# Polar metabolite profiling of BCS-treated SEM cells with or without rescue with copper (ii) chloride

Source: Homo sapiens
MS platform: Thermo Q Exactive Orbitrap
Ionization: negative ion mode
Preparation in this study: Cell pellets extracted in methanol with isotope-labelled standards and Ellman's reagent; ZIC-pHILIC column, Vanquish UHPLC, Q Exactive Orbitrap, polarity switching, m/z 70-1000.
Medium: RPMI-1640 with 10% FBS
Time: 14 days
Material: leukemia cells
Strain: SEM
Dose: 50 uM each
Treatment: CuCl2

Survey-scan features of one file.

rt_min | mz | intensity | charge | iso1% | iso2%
7.91 | 379.089 | 1.3e5 | - | - | -
7.93 | 389.073 | 9.5e5 | 1 | 19 | -
7.94 | 270.008 | 1.2e6 | 1 | 12 | -
7.94 | 76.970 | 5.4e5 | - | - | -
7.94 | 239.004 | 3.8e5 | - | - | -
7.94 | 321.083 | 3.2e5 | - | - | -
7.94 | 247.994 | 2.5e5 | - | - | -
7.94 | 334.058 | 2.0e5 | - | - | -
7.94 | 283.046 | 1.7e5 | - | - | -
7.94 | 387.037 | 1.5e5 | - | - | -
7.94 | 154.015 | 1.3e5 | - | - | -
7.94 | 334.991 | 1.3e5 | - | - | -
7.94 | 395.064 | 1.3e5 | - | - | -
7.94 | 379.069 | 1.2e5 | - | - | -
7.94 | 139.040 | 1.1e5 | - | - | -
7.96 | 201.041 | 1.7e6 | - | - | -
7.96 | 243.051 | 1.4e6 | 1 | 11 | -
7.96 | 277.037 | 8.3e5 | - | - | -
7.96 | 407.084 | 5.2e5 | 1 | 15 | -
7.96 | 376.050 | 4.0e5 | - | - | -
7.96 | 88.004 | 3.4e5 | - | - | -
7.96 | 249.062 | 3.2e5 | - | - | -
7.96 | 213.982 | 2.2e5 | - | - | -
7.96 | 163.080 | 1.9e5 | - | - | -
7.96 | 361.058 | 1.9e5 | - | - | -
7.96 | 74.991 | 1.8e5 | - | - | -
7.96 | 115.004 | 1.6e5 | - | - | -
7.96 | 310.003 | 1.5e5 | - | - | -
7.96 | 185.987 | 1.3e5 | - | - | -
7.96 | 232.046 | 1.2e5 | - | - | -
7.96 | 349.058 | 1.2e5 | - | - | -
7.96 | 395.175 | 1.1e5 | - | - | -
7.98 | 363.038 | 4.5e5 | - | - | -
7.99 | 437.094 | 4.2e5 | 1 | 31 | -
7.99 | 111.020 | 2.9e5 | - | - | -
7.99 | 171.066 | 2.5e5 | - | - | -
7.99 | 223.046 | 2.0e5 | - | - | -
7.99 | 135.035 | 1.9e5 | - | - | -
7.99 | 521.031 | 1.4e5 | 1 | 22 | -
7.99 | 231.032 | 1.2e5 | - | - | -
